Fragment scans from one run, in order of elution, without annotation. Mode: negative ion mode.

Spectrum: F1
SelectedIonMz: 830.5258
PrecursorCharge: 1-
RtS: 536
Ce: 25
m/e	rel_int
762.5016	148
678.6760	74
622.5393	68
543.0213	64
303.2334	311
281.2477	77
279.2332	228
254.9659	59
218.9577	72
112.9850	999
75.9072	61

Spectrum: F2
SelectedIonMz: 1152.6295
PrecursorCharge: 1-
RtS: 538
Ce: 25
m/e	rel_int
1060.6169	999
1022.6698	169
934.0081	203
779.1262	175
736.5046	254
342.2552	144
179.0569	174
155.0841	165

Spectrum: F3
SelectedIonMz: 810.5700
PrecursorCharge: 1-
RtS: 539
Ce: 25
m/e	rel_int
750.5455	325
723.5020	350
441.2448	86
435.2524	198
417.2429	492
329.2500	427
305.2487	379
303.2325	325
281.2495	999
193.8252	62
187.0496	68
169.0464	71
166.0921	69
152.9955	401
81.8833	56
78.9581	250

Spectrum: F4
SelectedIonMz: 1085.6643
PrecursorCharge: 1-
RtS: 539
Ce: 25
m/e	rel_int
1037.7079	488
670.2214	492
494.7899	517
313.9574	433
301.9466	999
204.9906	428
151.1336	381
92.0572	374

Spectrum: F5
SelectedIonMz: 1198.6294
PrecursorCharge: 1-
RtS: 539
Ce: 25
m/e	rel_int
1060.6138	999
224.5970	357
217.8998	364
85.6849	404
80.5648	321

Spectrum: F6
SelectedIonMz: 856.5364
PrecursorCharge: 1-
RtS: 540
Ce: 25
m/e	rel_int
337.1253	46
329.2506	72
279.2327	43
173.0708	39
112.9849	999

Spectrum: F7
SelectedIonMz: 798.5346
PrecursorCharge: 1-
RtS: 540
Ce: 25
m/e	rel_int
782.5491	87
527.4794	97
506.3318	103
303.2329	111
281.2494	196
237.2859	87
112.9849	999

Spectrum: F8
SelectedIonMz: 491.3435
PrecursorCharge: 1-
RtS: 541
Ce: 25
m/e	rel_int
433.2646	999

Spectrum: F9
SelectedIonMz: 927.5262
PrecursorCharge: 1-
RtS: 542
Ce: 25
m/e	rel_int
859.5379	999
553.2799	112
394.8221	45
391.2258	68
305.2503	166
255.2334	160
241.0126	201
152.9945	63

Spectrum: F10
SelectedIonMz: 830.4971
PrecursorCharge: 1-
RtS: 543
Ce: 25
m/e	rel_int
788.9304	43
787.7624	43
762.5113	423
493.7108	40
478.2960	132
438.7335	37
367.6706	37
303.2348	105
301.2181	999
281.2493	550
279.2324	42
268.7274	38
257.2285	212
196.0392	47
141.1200	41
140.0108	40
112.9851	189
90.0482	41

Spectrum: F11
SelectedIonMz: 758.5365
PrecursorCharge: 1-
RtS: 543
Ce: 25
m/e	rel_int
698.5192	609
671.4718	184
417.2425	99
391.2253	132
281.2495	184
279.2338	95
255.2331	154
253.2179	999
251.2022	217
249.1855	308
227.2011	81
152.9956	150

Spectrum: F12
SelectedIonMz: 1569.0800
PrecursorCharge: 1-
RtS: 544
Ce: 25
m/e	rel_int
1146.6508	55
790.5400	68
763.5132	462
762.5103	404
478.2990	113
347.2987	54
330.9898	54
303.2348	106
302.2209	361
301.8988	95
301.2185	999
282.2541	141
281.2497	569
257.2282	246
196.0384	64
187.2233	53
140.0113	81
109.3902	49

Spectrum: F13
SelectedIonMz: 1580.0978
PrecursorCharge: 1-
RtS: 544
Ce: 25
m/e	rel_int
790.5449	216
774.5402	339
773.5334	280
714.5118	258
688.5647	65
659.3962	62
478.3781	57
327.2341	177
301.9034	115
294.9593	56
283.2453	71
282.2526	237
281.2495	999
255.2343	213
251.2025	323
198.1870	57
152.9950	66
86.5955	70

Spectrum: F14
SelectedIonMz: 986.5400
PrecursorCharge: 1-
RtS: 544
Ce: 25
m/e	rel_int
895.8445	62
726.5476	57
475.5497	58
225.8767	61
180.9730	128
112.9850	999

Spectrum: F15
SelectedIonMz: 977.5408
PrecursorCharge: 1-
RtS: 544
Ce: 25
m/e	rel_int
909.5517	999
744.7800	112
327.2359	155
301.9507	278
295.1635	106
283.2662	201
241.0121	375
210.8836	125
179.1901	108

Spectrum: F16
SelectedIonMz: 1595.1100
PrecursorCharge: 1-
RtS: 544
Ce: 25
m/e	rel_int
1293.5852	242
791.5456	585
790.5515	462
742.4756	248
729.5311	634
728.5261	671
328.7191	217
327.2338	999
301.9059	302
283.2436	278
279.2322	346
267.2346	869
255.2338	540
253.2182	636
156.3579	244
137.1847	208
118.8642	219
103.9802	222

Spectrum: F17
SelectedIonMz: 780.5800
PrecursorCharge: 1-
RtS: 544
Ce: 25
m/e	rel_int
720.5583	400
712.4990	182
501.9088	107
305.2404	97
279.2332	238
255.2339	999
253.2176	259
227.2028	113

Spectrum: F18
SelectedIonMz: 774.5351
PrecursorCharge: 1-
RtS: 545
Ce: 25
m/e	rel_int
774.5400	437
714.5114	264
480.3126	52
282.2877	38
282.2529	646
281.2493	865
281.2142	42
255.2335	285
253.2191	95
251.2022	999
152.9961	53

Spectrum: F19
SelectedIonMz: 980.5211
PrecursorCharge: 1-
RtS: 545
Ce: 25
m/e	rel_int
193.4792	51
180.7468	46
174.9559	999
146.9609	384
146.6770	51
139.3608	49
85.3218	53
75.9357	47

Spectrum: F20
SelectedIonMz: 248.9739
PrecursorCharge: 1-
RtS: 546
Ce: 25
m/e	rel_int
248.9739	999
157.0394	8
143.1517	7
139.8757	8

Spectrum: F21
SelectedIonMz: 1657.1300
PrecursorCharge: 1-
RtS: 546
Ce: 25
m/e	rel_int
792.5462	36
791.7141	45
791.5462	703
790.5421	762
481.3154	52
480.3105	188
328.2379	277
327.2345	999
284.2484	103
283.2438	338
256.2375	131
255.2340	632
229.1964	47
224.0709	38
168.0433	54

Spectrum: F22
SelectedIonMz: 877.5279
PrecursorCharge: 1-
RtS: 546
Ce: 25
m/e	rel_int
817.5621	441
553.3103	32
507.3282	39
328.2378	251
327.2343	309
284.2478	85
283.2447	141
282.2531	612
281.2495	999
224.0702	44
174.9559	420
168.0431	51
146.9606	109

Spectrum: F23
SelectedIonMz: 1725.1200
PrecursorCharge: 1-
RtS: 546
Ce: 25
m/e	rel_int
1687.7520	157
689.5843	134
417.9947	141
380.6418	170
301.9033	272
132.5318	133
112.9850	999
96.2406	123

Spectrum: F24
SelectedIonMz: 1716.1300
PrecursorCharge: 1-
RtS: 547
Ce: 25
m/e	rel_int
1147.1440	329
910.5529	962
909.5512	999
534.8383	356
301.9493	792
188.3723	271
166.6838	270
146.7195	244
135.8471	260
111.3364	310
80.9565	236

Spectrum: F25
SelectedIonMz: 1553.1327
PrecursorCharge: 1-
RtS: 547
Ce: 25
m/e	rel_int
790.5425	74
687.5476	999
327.2346	54
255.2338	43
168.0428	79
78.9581	43

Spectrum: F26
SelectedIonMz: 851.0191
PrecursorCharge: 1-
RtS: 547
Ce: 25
m/e	rel_int
791.5441	235
790.5408	408
480.3130	138
328.2381	185
327.2340	999
284.2477	53
283.2442	389
256.2380	106
255.2337	809
229.1958	97
224.0686	49
168.0428	78

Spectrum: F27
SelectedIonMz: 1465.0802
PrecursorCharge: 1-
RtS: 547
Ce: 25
m/e	rel_int
1250.5071	76
762.5117	717
687.5497	163
478.2965	100
303.2352	76
301.2184	999
281.2498	608
257.2278	141
196.0366	60
140.0118	57

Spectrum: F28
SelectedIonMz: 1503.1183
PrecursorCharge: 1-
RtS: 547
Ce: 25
m/e	rel_int
829.0555	33
800.5569	38
740.5302	82
688.5518	53
687.5483	999
397.4380	31
281.2478	39
277.2181	36
223.6250	32
193.6155	36
168.0433	67
141.8294	32
78.9584	59

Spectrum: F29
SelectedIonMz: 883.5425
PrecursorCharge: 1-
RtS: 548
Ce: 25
m/e	rel_int
883.5455	273
852.2616	159
599.3204	341
561.8368	154
551.5970	138
532.1414	148
320.9589	133
241.0132	127
112.9849	999

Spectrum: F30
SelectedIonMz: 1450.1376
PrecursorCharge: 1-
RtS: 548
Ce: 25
m/e	rel_int
687.5477	999
168.0429	74
78.9582	36

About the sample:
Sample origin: Homo sapiens
Mass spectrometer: ABI Sciex 6600 TripleTOF
Preparation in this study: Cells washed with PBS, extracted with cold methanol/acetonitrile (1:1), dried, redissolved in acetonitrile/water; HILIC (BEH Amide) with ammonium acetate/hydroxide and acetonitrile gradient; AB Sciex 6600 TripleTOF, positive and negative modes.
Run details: genotype: wild type; material: Cultured cells; strain: PLC/PRF/5 (PLC) hepatocellular carcinoma cell line; chromatography: HILIC; ACQUITY UPLC BEH Amide (100 x 2.1mm,1.7um)
Study: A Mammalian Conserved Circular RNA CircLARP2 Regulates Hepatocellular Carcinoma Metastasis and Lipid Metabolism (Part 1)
